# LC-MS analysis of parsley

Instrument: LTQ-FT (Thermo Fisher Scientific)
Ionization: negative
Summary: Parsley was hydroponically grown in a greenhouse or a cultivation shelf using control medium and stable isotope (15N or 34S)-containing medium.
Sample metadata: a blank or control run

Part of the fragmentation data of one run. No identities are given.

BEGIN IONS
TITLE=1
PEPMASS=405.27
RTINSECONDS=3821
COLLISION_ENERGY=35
359.21 999
341.34 380
387.30 99
END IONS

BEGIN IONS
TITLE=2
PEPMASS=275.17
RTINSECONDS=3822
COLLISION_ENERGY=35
257.24 999
END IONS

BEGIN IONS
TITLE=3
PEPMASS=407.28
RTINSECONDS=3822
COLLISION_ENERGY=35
310.95 999
389.19 456
361.31 442
343.36 301
293.05 168
311.96 114
371.19 98
370.05 71
372.20 58
329.20 50
END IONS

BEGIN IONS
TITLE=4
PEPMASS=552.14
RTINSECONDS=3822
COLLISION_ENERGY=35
456.48 999
221.80 525
516.21 294
514.34 282
203.89 223
466.55 131
535.07 107
505.73 102
346.30 96
471.79 88
478.25 83
407.47 75
454.86 71
498.16 70
219.92 69
487.73 64
371.16 58
550.06 46
533.31 40
END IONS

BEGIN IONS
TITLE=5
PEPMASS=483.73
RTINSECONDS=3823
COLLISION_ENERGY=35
448.28 999
465.49 470
438.30 426
436.87 349
446.45 322
466.81 311
444.15 257
467.86 239
339.36 208
169.09 204
447.18 201
202.87 163
255.45 155
439.32 127
298.99 125
474.60 116
259.05 111
388.95 103
354.08 95
445.42 84
421.30 78
416.04 66
388.27 64
425.43 60
306.89 51
394.07 45
END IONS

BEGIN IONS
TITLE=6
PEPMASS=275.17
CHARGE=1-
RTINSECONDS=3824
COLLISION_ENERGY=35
257.19 999
END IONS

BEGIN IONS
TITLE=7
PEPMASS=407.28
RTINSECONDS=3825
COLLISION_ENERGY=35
389.34 999
310.96 965
361.19 826
343.42 360
312.05 209
292.99 144
388.65 55
371.28 42
372.49 41
329.37 40
END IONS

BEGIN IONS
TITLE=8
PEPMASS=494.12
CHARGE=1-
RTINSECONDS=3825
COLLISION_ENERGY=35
456.20 999
458.26 592
457.32 519
455.21 181
447.55 109
475.26 106
475.99 70
203.18 61
449.40 52
END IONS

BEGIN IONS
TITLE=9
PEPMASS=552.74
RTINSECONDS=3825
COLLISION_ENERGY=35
456.38 999
221.75 766
516.72 379
457.31 248
515.91 211
534.30 176
455.17 147
535.10 147
489.01 146
514.30 145
553.09 143
204.67 124
508.04 121
219.76 117
461.14 116
536.71 82
506.83 78
468.58 75
222.88 75
202.04 74
204.00 66
249.07 53
166.75 52
509.27 51
504.79 47
539.33 42
454.35 42
439.01 42
END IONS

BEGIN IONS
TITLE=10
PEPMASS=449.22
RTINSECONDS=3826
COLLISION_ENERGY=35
402.90 999
431.04 804
403.74 793
413.31 583
372.44 375
405.51 318
282.84 234
385.37 222
278.91 207
426.22 186
241.14 158
414.13 157
166.67 149
309.91 149
406.19 149
280.63 141
335.46 137
239.04 137
407.84 118
423.92 110
422.05 109
449.40 97
388.87 93
200.83 89
148.95 85
386.44 81
351.65 70
183.06 60
415.54 44
END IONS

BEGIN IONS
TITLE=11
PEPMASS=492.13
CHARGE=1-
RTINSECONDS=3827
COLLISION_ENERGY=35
456.29 999
454.21 372
455.27 312
445.36 286
473.73 42
END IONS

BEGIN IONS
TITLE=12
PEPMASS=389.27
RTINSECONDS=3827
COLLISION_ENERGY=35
371.34 999
343.15 500
325.41 134
353.42 112
289.46 95
275.18 94
380.35 85
375.21 83
321.31 82
344.97 71
303.27 57
276.31 50
331.07 49
344.04 47
370.16 46
327.06 43
304.89 42
END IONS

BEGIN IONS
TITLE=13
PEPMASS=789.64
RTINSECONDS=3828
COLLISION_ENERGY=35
764.08 999
723.00 957
745.32 677
724.82 348
619.27 340
680.98 261
714.79 260
725.76 242
766.86 229
698.42 177
458.31 175
650.88 91
END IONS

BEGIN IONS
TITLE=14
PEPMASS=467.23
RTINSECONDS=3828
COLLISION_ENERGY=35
448.91 999
420.76 885
406.60 565
421.49 505
422.92 386
407.26 370
449.92 318
432.11 270
361.97 264
350.12 243
387.65 203
306.87 199
385.37 193
451.27 184
430.86 171
371.00 161
450.54 161
444.05 155
372.53 131
241.30 127
453.33 123
415.29 109
391.67 103
320.01 97
438.46 85
395.14 78
399.98 76
419.75 53
429.34 47
435.61 43
403.37 40
END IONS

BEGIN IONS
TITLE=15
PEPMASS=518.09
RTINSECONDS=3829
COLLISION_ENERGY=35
482.25 999
500.02 204
479.99 179
455.58 95
454.71 90
457.05 87
509.32 82
446.22 80
472.22 77
422.22 62
472.99 58
471.42 41
END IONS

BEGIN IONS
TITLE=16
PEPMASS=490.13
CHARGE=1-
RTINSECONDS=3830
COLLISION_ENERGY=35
454.21 999
444.21 79
END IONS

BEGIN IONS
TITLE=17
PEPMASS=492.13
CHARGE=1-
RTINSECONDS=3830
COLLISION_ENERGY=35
456.36 999
454.26 475
455.45 299
445.42 244
446.30 76
473.36 41
END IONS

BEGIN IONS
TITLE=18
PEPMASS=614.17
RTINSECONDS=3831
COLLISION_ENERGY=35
570.38 999
381.80 735
595.74 587
545.91 505
614.18 466
567.05 446
569.63 445
596.99 337
572.99 316
516.11 275
314.62 209
598.18 196
481.25 188
525.90 186
400.14 186
517.10 164
518.43 129
567.99 112
571.00 98
318.40 92
524.27 89
END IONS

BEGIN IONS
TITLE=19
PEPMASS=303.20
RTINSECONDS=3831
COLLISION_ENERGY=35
285.22 999
END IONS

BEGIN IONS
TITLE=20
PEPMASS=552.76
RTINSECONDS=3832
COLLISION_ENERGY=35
456.26 999
221.83 552
516.07 315
506.39 217
508.42 202
535.32 166
454.24 100
468.71 90
536.97 85
394.12 79
457.20 78
529.11 74
537.93 65
222.74 62
203.86 60
444.49 58
534.68 57
480.38 53
END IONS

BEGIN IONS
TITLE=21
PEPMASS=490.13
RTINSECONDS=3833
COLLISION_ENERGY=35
454.35 999
END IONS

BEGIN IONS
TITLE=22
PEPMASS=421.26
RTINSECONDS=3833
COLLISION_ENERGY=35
357.38 999
375.29 593
339.27 325
385.09 318
403.04 315
325.43 224
377.06 170
359.27 150
343.50 105
386.20 94
352.95 61
394.99 57
353.61 53
383.89 45
341.31 44
321.38 43
END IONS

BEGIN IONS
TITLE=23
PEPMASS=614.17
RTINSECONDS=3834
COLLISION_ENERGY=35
570.08 999
567.95 750
595.72 495
597.39 386
541.18 341
604.34 316
594.65 290
587.10 225
556.70 224
516.80 212
568.91 183
517.80 157
428.08 156
605.62 154
572.84 117
359.15 111
246.92 107
457.40 75
550.95 66
574.03 59
538.14 45
577.29 44
END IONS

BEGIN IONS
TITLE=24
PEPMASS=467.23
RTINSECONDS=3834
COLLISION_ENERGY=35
449.52 999
371.11 644
402.85 365
444.83 353
423.12 300
424.12 297
451.88 294
431.04 294
407.36 255
420.62 246
162.80 241
195.14 196
450.37 187
378.02 172
333.06 171
331.09 138
404.38 132
351.01 130
421.34 123
320.67 122
457.98 109
337.42 107
197.09 105
433.78 96
438.78 96
415.25 92
414.53 90
311.14 88
430.22 82
325.31 80
372.05 79
307.59 65
257.38 65
309.13 43
432.06 40
END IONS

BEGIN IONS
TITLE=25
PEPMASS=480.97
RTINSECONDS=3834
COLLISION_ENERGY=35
444.46 999
462.66 688
435.37 491
169.03 310
331.08 305
472.35 267
445.42 263
426.34 256
384.75 251
397.09 200
412.08 198
345.12 185
380.93 184
464.30 182
281.12 157
447.15 155
434.11 155
400.39 129
412.79 125
339.24 121
389.43 115
459.65 113
357.55 112
446.27 105
366.04 104
212.78 92
295.14 87
417.53 76
183.42 66
442.40 60
231.23 60
253.26 53
219.56 52
402.47 50
401.36 46
438.07 41
END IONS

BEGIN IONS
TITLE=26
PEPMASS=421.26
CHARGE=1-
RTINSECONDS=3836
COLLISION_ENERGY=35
375.12 999
357.42 848
402.87 488
339.20 236
385.71 229
376.02 221
392.34 159
325.50 143
173.17 137
356.79 121
353.33 87
293.00 78
386.39 66
329.65 58
384.74 52
403.62 52
215.18 50
415.23 48
268.80 45
END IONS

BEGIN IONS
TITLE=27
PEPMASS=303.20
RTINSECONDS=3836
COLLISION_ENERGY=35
285.30 999
END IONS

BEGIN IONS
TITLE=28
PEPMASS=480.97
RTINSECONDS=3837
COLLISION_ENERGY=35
462.75 999
435.24 698
169.00 634
444.32 486
458.15 460
331.28 408
437.07 397
329.67 368
411.03 297
281.10 282
280.45 270
349.04 252
464.01 249
432.36 240
434.16 224
421.17 202
419.39 190
212.99 142
480.97 139
326.99 135
252.98 132
227.77 126
418.30 113
220.02 107
384.23 90
412.93 89
390.14 89
445.17 82
427.29 72
388.90 66
450.90 66
478.32 66
417.25 63
264.38 44
END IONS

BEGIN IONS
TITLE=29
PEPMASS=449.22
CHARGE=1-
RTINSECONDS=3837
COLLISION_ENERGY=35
431.24 999
403.04 328
413.16 320
385.32 140
404.16 136
414.40 119
386.08 79
313.06 76
320.77 75
226.90 64
448.96 58
405.41 51
412.19 40
406.86 40
END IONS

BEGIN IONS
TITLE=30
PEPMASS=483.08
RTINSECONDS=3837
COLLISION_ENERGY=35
464.61 999
436.87 817
447.48 430
399.30 284
448.39 279
446.83 224
445.06 222
421.21 217
439.08 205
437.85 191
442.94 162
315.11 149
346.74 145
395.56 143
465.39 122
401.31 106
245.23 105
454.95 91
408.55 91
384.97 89
400.29 78
379.48 70
473.79 70
417.82 66
410.96 65
420.32 60
337.49 59
387.11 55
424.98 49
416.23 44
END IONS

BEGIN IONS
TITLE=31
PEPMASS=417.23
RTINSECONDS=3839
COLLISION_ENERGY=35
353.25 999
371.17 731
399.19 374
335.36 199
372.63 161
411.15 135
332.01 133
197.77 123
381.33 120
379.05 115
373.34 108
299.02 103
342.94 93
382.11 85
279.11 82
400.21 77
375.55 76
243.14 66
321.22 59
369.40 53
301.51 49
386.39 49
388.85 45
397.17 45
380.09 44
259.55 43
383.56 42
164.49 41
END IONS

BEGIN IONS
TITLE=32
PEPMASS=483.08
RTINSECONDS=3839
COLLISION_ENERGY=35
465.75 999
464.77 984
446.35 624
447.19 621
455.26 523
414.89 416
408.65 376
437.46 368
326.19 347
445.21 330
436.59 318
397.93 239
433.89 205
221.71 193
368.05 187
272.91 167
247.81 163
401.13 160
371.10 154
407.18 142
358.01 137
438.23 116
397.12 109
200.88 102
482.88 92
323.11 86
220.11 81
467.55 80
422.33 71
411.32 64
END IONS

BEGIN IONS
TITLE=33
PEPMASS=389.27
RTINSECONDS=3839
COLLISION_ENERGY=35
343.13 999
371.23 831
353.37 270
373.11 156
293.18 146
371.96 141
343.97 125
325.36 123
275.42 122
289.20 100
301.31 85
273.41 83
329.14 68
171.04 54
347.18 53
359.13 53
129.10 51
327.39 47
165.11 44
369.44 42
219.21 41
END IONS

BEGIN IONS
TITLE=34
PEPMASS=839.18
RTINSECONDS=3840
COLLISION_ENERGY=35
553.12 999
806.19 894
758.44 639
793.64 494
724.56 422
837.60 406
764.38 383
821.94 332
783.61 325
795.90 318
781.13 300
730.89 299
472.77 285
801.56 273
508.15 258
691.73 239
742.55 239
405.37 188
770.91 181
823.12 112
END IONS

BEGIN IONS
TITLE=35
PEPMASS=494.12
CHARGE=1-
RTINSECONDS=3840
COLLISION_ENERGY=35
456.26 999
458.22 599
457.43 582
447.74 539
455.57 259
475.52 135
476.19 65
410.04 51
END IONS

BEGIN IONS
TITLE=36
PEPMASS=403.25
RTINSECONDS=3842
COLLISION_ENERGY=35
357.18 999
339.22 377
385.24 281
289.00 139
367.08 115
317.05 102
358.88 102
307.11 75
369.31 64
380.48 60
368.10 56
375.13 53
340.60 51
303.04 49
267.16 47
384.49 46
271.24 44
233.33 44
END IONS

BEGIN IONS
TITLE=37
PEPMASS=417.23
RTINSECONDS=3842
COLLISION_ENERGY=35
371.07 999
353.35 631
335.21 232
399.20 221
373.33 191
321.61 115
154.86 99
354.48 72
332.10 60
377.99 55
333.15 52
309.32 49
403.11 47
416.93 45
213.32 42
135.00 41
END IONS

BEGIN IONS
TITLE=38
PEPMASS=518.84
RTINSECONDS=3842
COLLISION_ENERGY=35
482.15 999
473.38 292
456.28 268
483.30 176
500.17 143
455.18 139
480.02 128
445.79 74
472.02 74
500.78 64
422.43 62
514.56 60
518.73 55
447.25 52
451.47 42
476.11 41
END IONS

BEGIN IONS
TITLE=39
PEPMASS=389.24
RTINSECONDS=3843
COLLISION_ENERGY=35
371.35 999
343.01 380
353.25 259
289.19 182
325.38 135
372.29 109
346.27 72
277.37 71
218.91 69
243.28 66
345.02 61
366.00 60
148.13 56
293.17 56
351.19 53
335.15 52
229.28 52
329.12 45
321.01 42
315.27 42
261.07 40
END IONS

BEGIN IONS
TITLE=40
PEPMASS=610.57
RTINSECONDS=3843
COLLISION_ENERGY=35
514.40 999
531.07 931
592.07 736
607.40 651
507.31 525
602.09 479
374.15 425
567.11 389
574.13 363
525.59 349
474.00 328
464.19 300
538.01 286
563.67 281
378.20 240
567.96 229
565.62 210
481.11 209
593.25 208
178.80 117
542.86 105
261.80 101
546.65 78
496.15 72
591.38 72
564.52 66
END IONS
